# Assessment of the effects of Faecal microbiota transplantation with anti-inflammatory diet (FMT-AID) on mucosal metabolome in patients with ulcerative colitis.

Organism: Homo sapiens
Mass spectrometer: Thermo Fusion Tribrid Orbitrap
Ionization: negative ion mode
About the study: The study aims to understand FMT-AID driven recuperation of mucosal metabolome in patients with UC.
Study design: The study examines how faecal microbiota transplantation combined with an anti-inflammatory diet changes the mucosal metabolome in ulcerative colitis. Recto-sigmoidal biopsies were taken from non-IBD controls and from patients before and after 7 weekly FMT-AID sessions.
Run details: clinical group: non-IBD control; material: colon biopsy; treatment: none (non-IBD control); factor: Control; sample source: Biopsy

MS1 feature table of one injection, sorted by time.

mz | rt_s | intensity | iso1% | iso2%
291.160 | 552 | 5.0e4 | - | -
383.208 | 552 | 5.0e4 | 24 | -
225.150 | 552 | 3.8e4 | - | -
116.072 | 552 | 3.0e4 | - | -
172.080 | 552 | 2.1e4 | - | -
199.134 | 552 | 1.8e4 | - | -
214.087 | 552 | 1.5e4 | - | -
417.190 | 552 | 1.4e4 | - | -
248.129 | 552 | 1.2e4 | - | -
162.982 | 552 | 1.2e4 | - | -
350.206 | 552 | 1.2e4 | - | -
145.942 | 552 | 1.1e4 | - | -
176.952 | 552 | 5.9e3 | - | -
190.928 | 553 | 1.0e5 | - | -
297.171 | 553 | 3.5e4 | - | -
294.171 | 553 | 2.4e4 | - | -
415.270 | 553 | 2.1e4 | - | -
126.979 | 553 | 1.2e4 | - | -
357.192 | 553 | 8.1e3 | - | -
251.129 | 555 | 6.3e4 | - | -
158.978 | 555 | 6.2e4 | 19 | -
249.113 | 555 | 5.4e4 | 14 | -
310.164 | 555 | 3.8e4 | - | -
319.116 | 555 | 2.1e4 | - | -
248.078 | 555 | 9.4e3 | - | -
315.135 | 555 | 8.7e3 | - | -
279.124 | 555 | 8.0e3 | - | -
110.025 | 555 | 7.6e3 | - | -
164.035 | 555 | 7.3e3 | - | -
146.938 | 557 | 5.3e4 | - | -
411.239 | 557 | 5.1e4 | - | -
431.229 | 557 | 2.7e4 | - | -
189.932 | 557 | 2.2e4 | - | -
180.103 | 557 | 1.7e4 | - | -
435.200 | 557 | 1.6e4 | - | -
102.949 | 557 | 1.2e4 | - | -
162.049 | 557 | 7.7e3 | - | -
158.046 | 557 | 7.5e3 | - | -
211.061 | 557 | 7.3e3 | - | -
209.155 | 559 | 6.9e4 | - | -
272.187 | 559 | 2.2e4 | - | -
359.171 | 559 | 1.3e4 | - | -
203.087 | 559 | 9.3e3 | - | -
451.232 | 560 | 5.3e4 | 20 | -
91.013 | 560 | 4.3e4 | - | -
226.966 | 560 | 4.2e4 | - | -
177.092 | 560 | 3.7e4 | - | -
451.245 | 560 | 1.9e4 | - | -
91.006 | 560 | 1.6e4 | - | -
182.075 | 560 | 1.5e4 | - | -
179.108 | 560 | 1.2e4 | - | -
435.239 | 560 | 1.1e4 | - | -
376.279 | 560 | 1.1e4 | - | -
281.249 | 560 | 1.1e4 | - | -
283.264 | 560 | 1.1e4 | - | -
288.937 | 560 | 1.1e4 | - | -
297.047 | 560 | 1.0e4 | - | -
240.081 | 560 | 1.0e4 | - | -
114.056 | 560 | 9.2e3 | - | -
403.307 | 560 | 8.5e3 | - | -
89.034 | 560 | 8.4e3 | - | -
118.051 | 560 | 5.9e3 | - | -
157.012 | 562 | 1.1e5 | - | -
397.221 | 562 | 7.3e4 | 27 | -
473.239 | 562 | 6.8e4 | - | -
333.207 | 562 | 6.7e4 | 23 | -
409.223 | 562 | 5.0e4 | - | -
327.218 | 562 | 4.5e4 | - | -
457.244 | 562 | 4.2e4 | - | -
437.216 | 562 | 4.1e4 | 26 | -
315.197 | 562 | 3.3e4 | - | -
503.250 | 562 | 2.0e4 | - | -
429.250 | 562 | 1.3e4 | - | -
155.108 | 562 | 1.3e4 | - | -
89.026 | 562 | 1.1e4 | - | -
225.017 | 562 | 1.1e4 | - | -
180.067 | 562 | 9.6e3 | - | -
112.988 | 562 | 8.9e3 | - | -
247.170 | 564 | 1.1e5 | - | -
383.208 | 564 | 9.5e4 | - | -
382.224 | 564 | 9.1e4 | - | -
421.222 | 564 | 7.3e4 | 24 | -
513.246 | 564 | 5.6e4 | - | -
291.160 | 564 | 4.1e4 | - | -
441.250 | 564 | 3.9e4 | - | -
209.082 | 564 | 2.8e4 | - | -
146.966 | 564 | 1.6e4 | - | -
191.056 | 564 | 1.3e4 | - | -
445.246 | 564 | 1.1e4 | - | -
351.182 | 564 | 9.7e3 | - | -
301.166 | 564 | 9.5e3 | - | -
279.233 | 564 | 9.0e3 | - | -
159.030 | 564 | 8.2e3 | - | -
412.967 | 564 | 7.6e3 | - | -
229.145 | 566 | 8.0e4 | - | -
463.161 | 566 | 7.5e4 | 27 | -
393.228 | 566 | 4.0e4 | - | -
267.160 | 566 | 3.5e4 | - | -
267.044 | 566 | 2.0e4 | - | -
269.078 | 566 | 1.2e4 | - | -
242.140 | 566 | 1.1e4 | - | -
195.103 | 566 | 1.1e4 | - | -
206.065 | 566 | 1.1e4 | - | -
90.997 | 566 | 9.8e3 | - | -
235.134 | 566 | 8.1e3 | - | -
271.192 | 566 | 7.6e3 | - | -
227.048 | 568 | 1.0e5 | - | -
267.114 | 568 | 7.2e4 | - | -
430.208 | 568 | 7.1e4 | - | -
403.190 | 568 | 5.7e4 | - | -
223.134 | 568 | 2.9e4 | - | -
499.164 | 568 | 2.3e4 | - | -
405.187 | 568 | 1.7e4 | - | -
467.239 | 568 | 1.3e4 | - | -
239.060 | 568 | 1.3e4 | - | -
450.262 | 568 | 1.1e4 | - | -
191.108 | 569 | 5.4e4 | - | -
795.503 | 569 | 4.7e4 | 44 | -
421.270 | 569 | 3.8e4 | - | -
105.062 | 569 | 3.3e4 | - | -
472.212 | 569 | 2.3e4 | - | -
105.188 | 569 | 1.9e4 | - | -
837.552 | 569 | 1.9e4 | - | -
105.063 | 569 | 1.6e4 | - | -
504.309 | 569 | 1.5e4 | - | -
105.313 | 569 | 1.4e4 | - | -
341.161 | 569 | 1.2e4 | - | -
318.354 | 569 | 9.9e3 | - | -
251.114 | 571 | 7.1e4 | - | -
207.139 | 571 | 3.5e4 | - | -
252.088 | 571 | 2.9e4 | - | -
714.453 | 571 | 1.7e4 | - | -
311.150 | 571 | 1.5e4 | - | -
302.140 | 571 | 1.4e4 | - | -
311.186 | 573 | 1.1e5 | 17 | -
227.129 | 573 | 9.8e4 | - | -
420.350 | 573 | 6.2e4 | - | -
492.181 | 573 | 5.7e4 | 23 | -
295.109 | 573 | 5.5e4 | - | -
211.134 | 573 | 4.9e4 | - | -
323.186 | 573 | 3.7e4 | - | -
785.475 | 573 | 3.5e4 | 53 | 36
686.421 | 573 | 3.4e4 | 49 | -
315.182 | 573 | 3.0e4 | - | -
700.437 | 573 | 2.9e4 | 44 | -
640.400 | 573 | 2.5e4 | - | -
320.129 | 573 | 2.3e4 | - | -
672.406 | 573 | 2.1e4 | - | -
155.002 | 573 | 9.3e3 | - | -
232.993 | 573 | 8.6e3 | - | -
195.139 | 575 | 6.8e4 | - | -
220.147 | 575 | 5.8e4 | - | -
377.158 | 575 | 5.4e4 | - | -
173.538 | 575 | 5.3e4 | - | -
684.424 | 575 | 4.4e4 | - | -
448.307 | 575 | 4.3e4 | - | -
355.162 | 575 | 4.2e4 | - | -
209.155 | 575 | 4.0e4 | - | -
255.079 | 575 | 2.7e4 | - | -
353.128 | 575 | 2.4e4 | - | -
504.202 | 575 | 2.0e4 | - | -
336.124 | 575 | 1.7e4 | - | -
266.036 | 575 | 1.6e4 | - | -
300.124 | 575 | 1.4e4 | - | -
329.153 | 576 | 1.1e5 | - | -
210.077 | 576 | 7.4e4 | - | -
221.947 | 576 | 5.0e4 | - | -
287.223 | 576 | 3.8e4 | - | -
293.186 | 576 | 3.7e4 | - | -
355.176 | 576 | 3.7e4 | - | -
202.997 | 576 | 3.1e4 | - | -
293.121 | 576 | 2.5e4 | - | -
337.166 | 576 | 2.1e4 | - | -
217.145 | 576 | 1.9e4 | - | -
235.926 | 576 | 1.8e4 | - | -
530.287 | 576 | 1.4e4 | - | -
642.363 | 576 | 1.4e4 | - | -
552.367 | 576 | 1.1e4 | - | -
287.612 | 576 | 9.6e3 | - | -
401.195 | 578 | 9.9e4 | - | -
232.059 | 578 | 9.5e4 | - | -
315.197 | 578 | 8.7e4 | - | -
325.202 | 578 | 7.0e4 | - | -
248.961 | 578 | 6.3e4 | - | -
169.123 | 578 | 5.9e4 | - | -
339.182 | 578 | 4.1e4 | - | -
310.931 | 578 | 4.1e4 | - | -
233.118 | 578 | 2.9e4 | - | -
316.948 | 578 | 2.6e4 | - | -
102.957 | 578 | 2.2e4 | - | -
231.052 | 578 | 2.1e4 | - | -
364.125 | 578 | 1.9e4 | - | -
299.186 | 578 | 1.7e4 | - | -
378.919 | 578 | 1.6e4 | - | -
145.931 | 578 | 1.4e4 | - | -
441.286 | 578 | 1.4e4 | - | -
321.171 | 578 | 1.4e4 | - | -
279.160 | 578 | 1.4e4 | - | -
269.176 | 578 | 1.3e4 | - | -
198.932 | 578 | 1.2e4 | - | -
164.927 | 578 | 1.1e4 | - | -
224.062 | 578 | 1.0e4 | - | -
233.057 | 578 | 9.0e3 | - | -
255.121 | 580 | 5.8e4 | - | -
397.260 | 580 | 5.3e4 | 28 | -
377.233 | 580 | 4.3e4 | - | -
355.249 | 580 | 4.2e4 | - | -
90.994 | 580 | 3.3e4 | - | -
286.145 | 580 | 2.0e4 | - | -
112.999 | 580 | 1.2e4 | - | -
381.192 | 580 | 1.1e4 | - | -
238.078 | 580 | 1.1e4 | - | -
329.197 | 580 | 1.1e4 | - | -
349.202 | 582 | 8.1e4 | 20 | -
436.283 | 582 | 5.5e4 | 22 | -
207.012 | 582 | 5.3e4 | - | -
343.140 | 582 | 4.6e4 | - | -
451.270 | 582 | 4.3e4 | - | -
331.249 | 582 | 3.5e4 | - | -
411.275 | 582 | 2.8e4 | - | -
255.160 | 582 | 2.4e4 | - | -
260.916 | 582 | 2.1e4 | - | -
481.300 | 582 | 1.9e4 | - | -
508.341 | 582 | 1.8e4 | - | -
193.100 | 582 | 1.6e4 | - | -
326.234 | 582 | 1.6e4 | - | -
315.127 | 582 | 1.3e4 | - | -
498.290 | 582 | 1.2e4 | - | -
328.904 | 582 | 1.1e4 | - | -
529.314 | 582 | 1.1e4 | - | -
379.249 | 583 | 7.4e4 | 27 | -
381.265 | 583 | 5.6e4 | - | -
413.218 | 583 | 5.3e4 | - | -
172.991 | 583 | 5.0e4 | - | -
307.192 | 583 | 3.3e4 | - | -
295.155 | 583 | 3.3e4 | - | -
314.140 | 583 | 3.2e4 | - | -
227.165 | 583 | 2.9e4 | - | -
295.191 | 583 | 2.7e4 | - | -
399.203 | 583 | 2.5e4 | - | -
91.006 | 583 | 2.5e4 | - | -
357.265 | 583 | 2.5e4 | - | -
246.075 | 583 | 2.4e4 | - | -
397.223 | 583 | 2.4e4 | - | -
232.561 | 583 | 1.8e4 | - | -
259.192 | 583 | 1.8e4 | - | -
518.287 | 583 | 1.7e4 | - | -
375.218 | 583 | 1.5e4 | - | -
117.925 | 583 | 1.2e4 | - | -
392.208 | 583 | 1.2e4 | - | -
525.283 | 583 | 1.2e4 | - | -
249.153 | 583 | 1.2e4 | - | -
510.293 | 583 | 1.0e4 | - | -
527.298 | 583 | 9.5e3 | - | -
467.301 | 583 | 9.3e3 | - | -
331.192 | 585 | 1.1e5 | - | -
172.958 | 585 | 2.3e4 | - | -
383.184 | 585 | 1.8e4 | - | -
218.963 | 585 | 1.7e4 | - | -
213.150 | 587 | 6.5e4 | - | -
387.195 | 587 | 2.7e4 | - | -
307.155 | 587 | 1.9e4 | - | -
249.150 | 589 | 9.2e4 | - | -
535.266 | 589 | 7.1e4 | - | -
423.275 | 589 | 1.3e4 | - | -
532.289 | 591 | 3.6e4 | - | -
622.409 | 591 | 1.6e4 | - | -
197.118 | 591 | 1.2e4 | - | -
241.145 | 592 | 1.0e5 | - | -
426.217 | 592 | 9.4e4 | - | -
453.236 | 592 | 5.7e4 | - | -
222.077 | 592 | 5.2e4 | - | -
311.186 | 592 | 4.3e4 | - | -
480.290 | 592 | 3.5e4 | - | -
428.214 | 592 | 3.1e4 | - | -
249.113 | 592 | 2.1e4 | - | -
806.584 | 592 | 8.0e3 | - | -
257.176 | 594 | 6.8e4 | - | -
387.287 | 594 | 6.3e4 | - | -
636.350 | 594 | 4.5e4 | 33 | -
506.325 | 594 | 4.3e4 | - | -
558.333 | 594 | 2.3e4 | - | -
269.176 | 594 | 1.6e4 | - | -
432.161 | 594 | 1.6e4 | - | -
453.159 | 594 | 1.3e4 | - | -
185.038 | 594 | 1.3e4 | - | -
301.202 | 594 | 1.1e4 | - | -
453.264 | 594 | 1.1e4 | - | -
717.437 | 594 | 1.1e4 | - | -
433.191 | 596 | 4.0e4 | - | -
451.164 | 596 | 2.9e4 | - | -
480.425 | 596 | 2.9e4 | - | -
678.486 | 596 | 2.8e4 | - | -
283.243 | 596 | 2.5e4 | - | -
303.222 | 596 | 2.4e4 | - | -
616.285 | 596 | 2.0e4 | - | -
303.291 | 596 | 1.6e4 | - | -
281.176 | 596 | 1.6e4 | - | -
831.597 | 596 | 1.2e4 | - | -
213.015 | 596 | 1.0e4 | - | -
201.150 | 598 | 1.2e5 | - | -
475.198 | 598 | 1.1e5 | - | -
403.158 | 598 | 1.0e5 | 19 | -
243.197 | 598 | 6.0e4 | - | -
337.133 | 598 | 5.1e4 | - | -
401.149 | 598 | 4.8e4 | - | -
361.238 | 598 | 3.6e4 | - | -
490.166 | 598 | 3.5e4 | 32 | -
961.628 | 598 | 2.8e4 | 64 | -
343.213 | 598 | 2.7e4 | - | -
290.119 | 598 | 2.6e4 | - | -
287.106 | 598 | 2.0e4 | - | -
363.210 | 598 | 1.8e4 | - | -
367.249 | 598 | 1.4e4 | - | -
610.268 | 598 | 1.4e4 | - | -
439.208 | 598 | 9.8e3 | - | -
371.220 | 599 | 6.8e4 | 22 | -
351.167 | 599 | 5.4e4 | - | -
580.235 | 599 | 4.7e4 | 34 | -
480.330 | 599 | 4.4e4 | 31 | -
300.255 | 599 | 2.5e4 | - | -
303.243 | 599 | 2.1e4 | - | -
379.210 | 599 | 1.3e4 | - | -
256.134 | 601 | 5.7e4 | - | -
118.927 | 601 | 2.5e4 | - | -
349.238 | 601 | 2.4e4 | - | -
607.473 | 601 | 2.0e4 | - | -
303.174 | 601 | 1.9e4 | - | -
259.192 | 601 | 1.8e4 | - | -
245.176 | 601 | 1.7e4 | - | -
132.948 | 601 | 1.4e4 | - | -
556.326 | 601 | 1.3e4 | - | -
679.489 | 601 | 1.3e4 | - | -
303.200 | 601 | 1.1e4 | - | -
325.148 | 601 | 1.0e4 | - | -
792.486 | 601 | 9.6e3 | - | -
135.031 | 601 | 8.9e3 | - | -
480.289 | 603 | 5.8e4 | - | -
574.423 | 603 | 5.0e4 | 42 | -
264.088 | 603 | 3.6e4 | - | -
480.326 | 603 | 3.2e4 | 43 | -
435.297 | 603 | 2.7e4 | - | -
480.336 | 603 | 2.7e4 | - | -
339.210 | 603 | 2.7e4 | - | -
690.396 | 603 | 2.0e4 | 46 | -
120.077 | 603 | 1.5e4 | - | -
130.928 | 603 | 1.3e4 | - | -
495.333 | 603 | 1.1e4 | - | -
488.315 | 605 | 9.6e4 | 27 | -
253.083 | 605 | 8.7e4 | - | -
239.165 | 605 | 8.1e4 | - | -
275.165 | 605 | 6.3e4 | - | -
491.276 | 605 | 4.9e4 | - | -
341.233 | 605 | 3.2e4 | - | -
471.260 | 605 | 2.5e4 | - | -
422.133 | 605 | 1.4e4 | - | -
255.197 | 605 | 1.3e4 | - | -
211.134 | 605 | 1.1e4 | - | -
260.028 | 605 | 8.8e3 | - | -
271.192 | 607 | 5.3e4 | - | -
367.192 | 607 | 4.2e4 | - | -
666.396 | 607 | 2.4e4 | 60 | -
283.192 | 607 | 2.3e4 | - | -
480.283 | 607 | 1.7e4 | - | -
480.342 | 607 | 1.3e4 | - | -
100.935 | 607 | 1.2e4 | - | -
140.035 | 607 | 9.6e3 | - | -
391.270 | 608 | 8.2e4 | - | -
267.197 | 608 | 6.8e4 | - | -
247.170 | 608 | 5.0e4 | - | -
389.237 | 608 | 4.1e4 | - | -
165.019 | 608 | 1.9e4 | - | -
347.200 | 608 | 1.6e4 | - | -
130.947 | 608 | 1.2e4 | - | -
475.268 | 610 | 7.2e4 | - | -
114.934 | 610 | 4.3e4 | - | -
483.332 | 610 | 3.0e4 | - | -
516.294 | 610 | 2.5e4 | - | -
481.281 | 610 | 1.8e4 | - | -
398.132 | 610 | 1.5e4 | - | -
117.928 | 612 | 9.8e4 | - | -
402.359 | 612 | 5.0e4 | - | -
359.223 | 612 | 4.3e4 | - | -
361.239 | 612 | 4.3e4 | - | -
325.238 | 612 | 2.9e4 | - | -
377.210 | 612 | 1.9e4 | - | -
424.156 | 612 | 1.6e4 | - | -
130.929 | 612 | 1.5e4 | - | -
130.941 | 612 | 1.0e4 | - | -
301.239 | 612 | 9.9e3 | - | -
315.197 | 614 | 8.7e4 | 20 | -
231.932 | 614 | 8.5e4 | - | -
534.357 | 614 | 8.1e4 | 26 | -
173.538 | 614 | 6.1e4 | - | -
599.501 | 614 | 5.4e4 | - | -
427.164 | 614 | 3.4e4 | - | -
642.396 | 614 | 1.9e4 | - | -
409.191 | 614 | 1.6e4 | - | -
302.634 | 614 | 1.4e4 | - | -
128.959 | 614 | 1.1e4 | - | -
